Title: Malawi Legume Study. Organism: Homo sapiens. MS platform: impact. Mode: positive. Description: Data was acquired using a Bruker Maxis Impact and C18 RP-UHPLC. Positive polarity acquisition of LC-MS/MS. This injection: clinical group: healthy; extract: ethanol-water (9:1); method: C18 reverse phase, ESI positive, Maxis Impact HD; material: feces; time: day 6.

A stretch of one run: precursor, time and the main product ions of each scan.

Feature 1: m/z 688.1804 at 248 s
80.0564 13
87.0455 20
89.0616 68
90.0658 4
102.0706 23
107.0742 4
113.0635 7
115.0787 5
117.0936 14
124.0834 23
131.0739 8
133.0893 100
146.0983 20
155.1038 31
166.0940 10
168.1122 13
175.0993 7
177.1169 78
178.1190 6
190.1266 9
199.1317 25
212.1427 6
221.1457 42
232.1371 6
234.1544 4
235.8072 5
243.1578 18
254.1501 7
263.1481 4
265.1708 10
309.1977 11
315.2018 4
353.2251 6
371.2433 5
441.2835 5
686.6586 8

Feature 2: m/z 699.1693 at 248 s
80.0575 8
87.0467 12
89.0618 100
102.0693 23
124.0842 20
131.0723 8
133.0895 90
134.0930 6
144.0815 14
146.0979 22
155.1038 23
159.1073 5
166.0946 19
168.1113 10
175.1008 12
177.1171 59
178.1214 7
188.1085 14
190.1241 8
199.1293 15
210.1232 12
212.1389 7
219.1205 7
221.1449 31
232.1353 11
233.7938 6
243.1587 18
251.0868 6
254.1493 9
265.1724 10
285.8541 6
309.1977 7
459.3015 5
696.6834 6
697.4055 10
699.1634 56

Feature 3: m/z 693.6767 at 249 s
80.0562 15
87.0453 14
89.0616 85
102.0700 10
113.0619 6
117.0930 11
124.0841 38
133.0897 100
144.0801 18
146.0979 15
152.0630 6
155.1024 12
166.0957 23
168.1119 13
174.0775 8
175.0987 9
177.1171 71
188.1084 15
190.1299 7
199.1306 11
210.1214 13
221.1454 39
232.1351 15
233.0769 10
243.1599 19
251.0832 6
254.1481 26
265.1712 20
276.1633 9
283.1768 6
287.1784 10
323.8498 7
353.2133 6
523.2832 8
603.3462 6
692.1623 7

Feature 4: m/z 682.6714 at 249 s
80.0567 30
87.0461 28
89.0612 100
102.0716 19
113.0634 10
117.0943 17
124.0821 23
131.0725 9
133.0893 69
134.0933 7
144.0800 9
146.0955 18
155.1048 26
166.0947 16
168.1103 11
175.0972 6
177.1173 73
188.1095 20
189.7696 6
190.1262 5
191.7745 6
199.1315 31
207.7894 6
210.1214 7
219.1181 8
221.1449 39
232.1343 14
243.1597 11
254.1393 6
258.1557 6
265.1692 8
301.8542 7
302.1912 6
566.9326 6
657.3811 7
666.3924 6

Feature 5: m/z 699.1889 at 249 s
80.0561 13
87.0454 16
89.0615 61
90.0656 4
102.0706 20
107.0717 5
113.0620 3
117.0935 12
124.0844 14
131.0715 5
133.0887 100
134.0929 5
146.0987 20
155.1035 14
164.1062 4
166.0953 8
168.1121 9
175.1012 7
177.1165 70
178.1208 7
188.1068 4
190.1245 11
199.1314 32
210.1216 6
212.1399 8
219.1274 4
221.1447 45
232.1341 4
234.1529 4
243.1582 11
265.1727 13
279.8331 3
287.1813 6
309.1962 6
327.2059 3
697.6654 3

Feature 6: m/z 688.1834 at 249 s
80.0561 23
87.0452 28
88.0507 4
89.0612 72
102.0715 27
107.0718 10
117.0928 9
124.0841 31
131.0726 8
133.0884 100
134.0940 10
142.0942 6
144.0801 4
146.0964 29
155.1034 21
166.0904 4
168.1116 16
175.0988 11
177.1180 89
178.1186 5
188.1089 8
190.1211 7
199.1311 21
210.1233 7
212.1375 8
221.1437 46
232.1352 5
236.1516 4
243.1550 12
265.1734 19
271.1773 6
279.8514 4
287.1786 5
309.1962 6
371.2581 4
686.6730 6

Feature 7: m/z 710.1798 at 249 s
80.0563 7
87.0457 17
89.0614 77
102.0697 19
113.0635 4
117.0933 8
124.0837 22
131.0737 8
133.0889 100
144.0806 8
146.0974 21
155.1030 15
161.1212 8
164.1086 4
166.0940 9
168.1096 5
175.1013 5
177.1158 62
188.1085 7
199.1306 23
210.1222 5
212.1391 7
221.1431 26
232.1325 8
243.1591 14
263.1502 6
265.1720 14
276.1620 6
283.1797 5
298.1769 4
309.1994 8
323.8677 4
353.2220 6
707.4270 4
708.4145 7
708.6743 10

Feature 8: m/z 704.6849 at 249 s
80.0570 21
87.0454 13
89.0617 79
102.0703 17
107.0711 6
113.0601 7
117.0945 16
124.0836 23
133.0884 100
134.0912 5
144.0796 27
146.0978 26
155.1022 8
159.1046 7
166.0949 25
168.1111 11
175.1032 6
177.1162 66
188.1093 17
190.1264 8
199.0984 8
199.1288 13
210.1221 21
212.1409 8
221.1456 21
232.1388 7
243.1603 7
254.1522 10
257.8271 6
265.1694 9
276.1661 5
287.1703 7
292.9146 5
298.1789 8
301.8495 7
309.1931 6

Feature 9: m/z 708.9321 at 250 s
80.0563 17
87.0459 20
89.0614 66
90.0648 4
102.0701 25
113.0619 4
117.0924 10
124.0837 20
131.0723 8
133.0890 100
134.0923 4
144.0810 10
146.0975 17
155.1032 15
159.1077 5
161.1216 5
166.0963 11
168.1115 16
175.0993 7
177.1168 76
178.1208 6
190.1254 6
199.1318 21
210.1220 5
212.1340 5
221.1441 38
232.1375 9
243.1564 20
254.1468 4
265.1742 15
271.1744 4
287.1826 7
309.1963 5
353.2218 5
707.4297 4
708.9250 8

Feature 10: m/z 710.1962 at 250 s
80.0554 14
87.0461 14
89.0612 75
102.0695 18
117.0934 15
124.0838 26
131.0728 11
133.0896 100
134.0921 8
144.0816 4
146.0973 29
155.1031 27
161.1204 5
164.1103 5
166.0928 6
168.1104 16
175.1010 11
177.1168 84
178.1192 5
188.1080 4
190.1245 12
199.1296 28
212.1372 7
219.1277 6
221.1447 50
232.1336 6
235.8214 4
239.1560 4
243.1559 18
254.1490 6
265.1706 22
287.1824 5
309.2004 7
327.2086 4
353.2255 4
397.2519 4

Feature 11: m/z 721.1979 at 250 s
80.0553 11
87.0455 15
89.0612 74
102.0704 15
117.0928 12
124.0834 24
131.0746 6
133.0888 100
134.0929 8
144.0806 8
146.0976 19
155.1040 16
161.1214 5
166.0947 6
168.1112 16
175.0993 5
177.0826 4
177.1173 64
178.1176 4
188.1075 9
190.1257 8
199.1318 21
210.1244 4
219.1322 4
221.1440 31
232.1391 5
243.1582 23
254.1505 8
265.1703 17
287.1837 8
301.8532 4
309.1988 8
353.2221 4
397.2510 4
719.4261 5
719.6830 7

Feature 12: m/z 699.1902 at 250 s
80.0564 25
87.0466 19
89.0610 70
102.0698 35
117.0945 8
124.0844 30
131.0735 6
133.0889 100
144.0813 9
146.0978 20
155.1030 34
164.1069 4
168.1123 17
175.0957 14
177.1157 60
178.1291 5
186.1226 5
188.1075 6
190.1240 7
196.1068 5
199.1312 41
200.1351 5
201.1182 4
208.1330 5
210.1269 5
212.1370 10
221.1450 36
243.1600 24
251.0887 5
265.1776 11
283.1835 8
309.1922 5
397.2523 5
459.2861 7
696.9307 4
697.6594 4

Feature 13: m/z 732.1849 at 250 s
80.0579 7
87.0461 13
89.0613 68
102.0694 13
117.0923 9
124.0841 11
131.0721 11
133.0892 100
134.0927 6
137.0668 8
144.0806 15
146.0999 11
155.1042 15
166.0935 5
168.1101 10
175.0990 7
177.1175 54
178.1202 5
188.1081 14
189.7697 5
190.1243 10
199.1318 14
210.1243 7
212.1401 5
219.1270 6
221.1449 26
232.1346 6
243.1593 11
254.1496 8
265.1696 7
276.1585 8
309.1983 11
729.7052 10
729.9543 7
730.6830 22
732.1843 45

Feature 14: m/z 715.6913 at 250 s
80.0569 8
87.0454 13
89.0619 58
102.0687 13
117.0949 7
124.0825 16
131.0736 8
133.0892 100
144.0802 8
146.0984 15
155.1049 13
164.1089 4
166.0958 22
168.1107 18
175.0983 7
177.1173 43
188.1071 18
190.1238 4
199.1297 18
210.1203 15
212.1394 5
221.1424 28
232.1355 5
243.1572 18
254.1509 13
265.1705 16
274.1829 4
287.1792 7
298.1767 7
309.2013 6
397.2523 4
437.2422 4
481.2628 4
714.1694 5
715.6887 4

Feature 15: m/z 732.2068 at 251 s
80.0560 14
87.0453 20
89.0613 70
90.0628 4
102.0697 22
107.0719 5
117.0928 16
124.0839 20
131.0711 9
133.0892 100
134.0912 6
146.0965 21
155.1034 19
159.1079 5
161.1219 5
166.0950 7
168.1102 22
175.1001 10
177.1159 73
178.1214 5
188.1080 5
190.1250 12
199.1308 27
210.1195 5
219.1213 8
221.1428 45
222.1474 5
239.1552 4
243.1587 20
265.1725 20
276.1566 5
283.1782 4
287.1789 5
309.1974 12
353.2214 6
730.6866 10

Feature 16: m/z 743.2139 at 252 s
80.0554 12
87.0454 12
89.0611 61
102.0698 19
107.0728 3
113.0613 3
117.0939 12
124.0840 20
131.0728 8
133.0886 100
134.0901 5
146.0976 22
155.1029 21
161.1207 6
164.1080 4
166.0940 7
168.1113 17
175.0992 10
177.1161 75
178.1196 6
188.1069 6
190.1231 11
199.1299 28
212.1383 9
219.1273 4
221.1433 42
232.1353 4
234.1534 4
243.1561 18
254.1482 4
265.1703 21
283.1802 5
287.1831 5
309.1972 9
353.2246 4
741.6971 6

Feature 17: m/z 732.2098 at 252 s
80.0550 19
87.0457 27
89.0614 85
90.0654 5
102.0705 21
113.0627 6
117.0939 13
124.0837 15
131.0747 13
133.0878 100
134.0936 5
146.0975 18
155.1042 25
161.1227 6
168.1111 18
175.0991 7
177.1168 67
178.1167 5
190.1283 13
199.1304 23
212.1372 4
221.1436 44
222.1486 4
232.1373 6
243.1561 22
254.1469 8
265.1695 16
271.1729 5
277.1007 4
287.1775 4
309.1958 14
327.2096 5
353.2238 8
441.2827 4
459.2803 4
485.3080 4

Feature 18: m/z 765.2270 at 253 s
80.0558 9
87.0459 17
89.0613 77
90.0649 4
102.0697 16
113.0627 5
117.0929 19
124.0822 20
131.0728 12
133.0884 100
134.0925 8
146.0969 25
155.1023 28
161.1203 6
166.0935 6
168.1104 20
175.0983 8
177.1163 85
178.1194 6
188.1080 6
190.1247 10
199.1296 34
210.1210 4
212.1380 6
219.1256 7
221.1434 50
222.1489 5
232.1358 4
234.1518 4
243.1577 31
265.1704 23
287.1831 5
309.1963 9
353.2255 7
397.2499 5
763.6983 6

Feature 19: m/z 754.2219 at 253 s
80.0571 15
87.0450 14
89.0612 76
102.0700 23
107.0733 4
113.0615 6
117.0938 11
124.0834 29
131.0729 6
133.0886 100
134.0921 7
144.0791 6
146.0977 22
155.1039 27
161.1219 6
164.1072 6
166.0944 6
168.1107 13
175.1014 4
177.1160 62
178.1219 4
190.1233 6
199.1311 17
210.1208 5
212.1405 5
219.1243 5
221.1447 35
239.1544 4
243.1573 26
254.1469 4
265.1716 21
283.1848 4
287.1818 9
309.1961 6
353.2234 7
752.7048 5

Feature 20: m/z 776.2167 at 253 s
80.0553 12
87.0460 20
89.0611 68
102.0696 14
117.0937 18
124.0835 24
131.0733 10
133.0887 100
134.0911 5
144.0806 4
146.0967 11
155.1035 9
161.1221 4
166.0942 11
168.1112 12
175.0997 7
177.1160 65
178.1221 4
188.1055 8
190.1239 7
199.1314 18
207.0579 4
210.1223 5
212.1362 4
221.1427 32
243.1576 24
265.1700 17
287.1773 5
309.1983 9
353.2193 4
397.2504 4
773.4510 4
773.9727 4
774.4579 6
774.7125 19
776.2097 28

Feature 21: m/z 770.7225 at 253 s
80.0574 6
87.0457 17
89.0611 90
102.0700 27
113.0618 6
117.0938 15
124.0827 23
131.0747 7
133.0892 100
134.0922 9
144.0795 12
146.0969 17
155.1020 18
161.1231 5
166.0959 11
168.1129 7
175.1016 5
177.1160 75
178.1195 5
188.1077 8
190.1249 5
199.1303 14
207.0582 5
210.1204 8
212.1345 6
219.1207 5
221.1437 35
232.1361 12
243.1565 7
254.1482 6
265.1722 17
272.8301 5
276.1645 7
277.1024 7
298.1767 8
397.2503 6

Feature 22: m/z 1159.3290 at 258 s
89.0584 2
120.0471 2
133.0861 13
134.0886 4
144.0772 2
146.0915 3
161.1140 2
166.0898 5
177.1149 2
210.1179 3
221.1396 4
223.1204 3
233.7892 2
277.0926 2
353.2186 3
617.3800 2
702.6669 2
998.0604 2
1137.1874 2
1144.3199 2
1144.6639 2
1150.3279 3
1155.6504 2
1156.0103 3
1156.3519 3
1156.6842 3
1156.9990 7
1157.3356 18
1157.5613 2
1157.6633 22
1159.3345 100

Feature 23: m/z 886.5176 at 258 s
87.0418 27
89.0585 81
102.0677 12
113.0597 5
117.0896 15
124.0804 28
131.0683 10
133.0855 100
144.0747 6
146.0916 13
155.0971 11
157.0833 6
166.0895 10
168.1060 6
175.0975 7
177.1101 61
188.1019 5
190.1189 8
199.1245 20
210.1135 6
212.1318 9
219.1212 5
221.1360 36
243.1497 22
265.1642 30
287.1803 6
309.1865 7
353.2163 6
397.2351 6
441.2660 6
883.4918 9
883.7752 8
884.0007 9
884.2748 6
884.7521 24
885.0033 17

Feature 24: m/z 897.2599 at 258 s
80.0536 7
87.0416 22
89.0584 68
102.0673 8
117.0910 17
124.0795 23
131.0688 18
133.0843 85
134.0901 6
144.0762 10
146.0929 16
155.0977 16
166.0887 15
168.1071 6
175.0931 12
177.1093 61
190.1180 11
199.1248 18
210.1154 6
219.1203 7
221.1374 53
222.1393 6
243.1485 19
251.0796 8
265.1633 30
283.1741 7
287.1776 7
309.1860 11
529.3177 8
894.5028 9
894.7742 15
894.9935 11
895.2814 13
895.5023 10
895.7564 34
897.2586 100

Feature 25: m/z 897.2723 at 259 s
80.0519 8
87.0418 21
89.0576 59
102.0652 9
113.0580 5
115.0738 5
117.0891 15
124.0794 19
131.0683 13
133.0841 100
134.0875 6
146.0916 15
155.0967 12
161.1158 6
168.1046 14
175.0938 12
177.1103 83
178.1121 6
190.1189 9
199.1237 17
210.1119 6
212.1300 10
219.1172 6
221.1353 37
243.1481 19
265.1604 27
287.1735 9
309.1848 14
353.2122 6
441.2634 5
485.2876 5
894.5145 5
894.7750 7
895.2719 8
895.4866 6
895.7563 10

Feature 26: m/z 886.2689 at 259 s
80.0524 11
87.0428 12
89.0577 100
102.0661 13
113.0599 8
117.0884 16
124.0788 28
131.0680 11
133.0836 87
134.0874 8
144.0751 8
146.0905 11
155.0948 11
161.1147 7
166.0884 5
168.1044 6
175.0946 6
177.1097 67
179.1213 6
190.1158 6
199.1193 21
210.1159 6
221.1381 28
243.1483 17
251.0775 7
265.1609 25
277.0895 7
287.1753 13
309.1861 9
331.2020 5
353.2114 7
397.2360 5
441.2646 5
485.2892 9
884.4838 7
884.7565 8

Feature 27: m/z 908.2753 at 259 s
87.0421 22
89.0573 65
102.0660 15
117.0896 14
124.0794 18
131.0666 10
133.0836 100
134.0892 5
144.0756 7
146.0933 17
155.0974 10
161.1140 7
166.0867 13
168.1040 6
175.0930 9
177.1102 54
178.1142 6
190.1172 5
199.1241 8
212.1305 5
221.1360 31
234.1437 6
243.1437 11
265.1608 15
277.0867 5
283.1711 5
287.1750 6
309.1892 10
353.2108 5
905.2538 5
905.5045 6
905.7657 6
906.0228 5
906.4957 5
906.5392 5
906.7631 18

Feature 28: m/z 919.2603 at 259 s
80.0519 6
87.0424 21
89.0575 63
102.0662 10
113.0566 8
117.0889 21
124.0771 19
133.0837 100
146.0917 14
155.0981 8
157.0831 7
161.1155 7
168.1031 8
175.0934 7
177.1100 50
178.1121 7
188.1013 6
199.1210 13
207.0513 7
212.1310 10
221.1360 12
233.0654 6
243.1474 8
251.0758 11
265.1619 28
287.1740 8
309.1848 8
353.2089 8
529.3054 7
916.2769 7
916.5288 12
916.7733 9
917.0099 12
917.5065 13
917.7560 28
919.2591 91

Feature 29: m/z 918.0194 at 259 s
80.0535 8
87.0424 15
89.0576 80
102.0663 8
117.0894 16
124.0779 19
131.0650 6
133.0833 100
144.0748 10
146.0914 15
155.0965 12
161.1135 6
166.0879 14
168.1060 14
175.0949 7
177.1088 74
178.1105 6
188.0990 13
190.1207 11
199.1230 18
210.1143 9
212.1304 6
219.1216 9
221.1362 41
232.1245 9
243.1506 12
265.1627 25
283.1741 10
287.1732 9
309.1859 7
353.2101 7
441.2568 6
661.3843 5
916.2464 8
916.5172 12
918.0225 46

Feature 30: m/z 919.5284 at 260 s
87.0410 22
89.0573 75
102.0644 11
115.0715 5
117.0880 20
124.0776 20
131.0674 14
133.0823 100
144.0738 5
146.0905 16
155.0955 10
157.0808 5
161.1120 13
168.1030 23
175.0941 10
177.1083 78
190.1139 11
199.1209 24
212.1303 8
221.1331 44
233.0657 5
234.1402 5
243.1443 26
265.1570 24
283.1690 9
287.1709 10
309.1837 14
327.1947 5
353.2079 8
371.2213 5
397.2358 10
916.7799 7
917.0138 6
917.4987 10
917.7653 15
918.0175 27
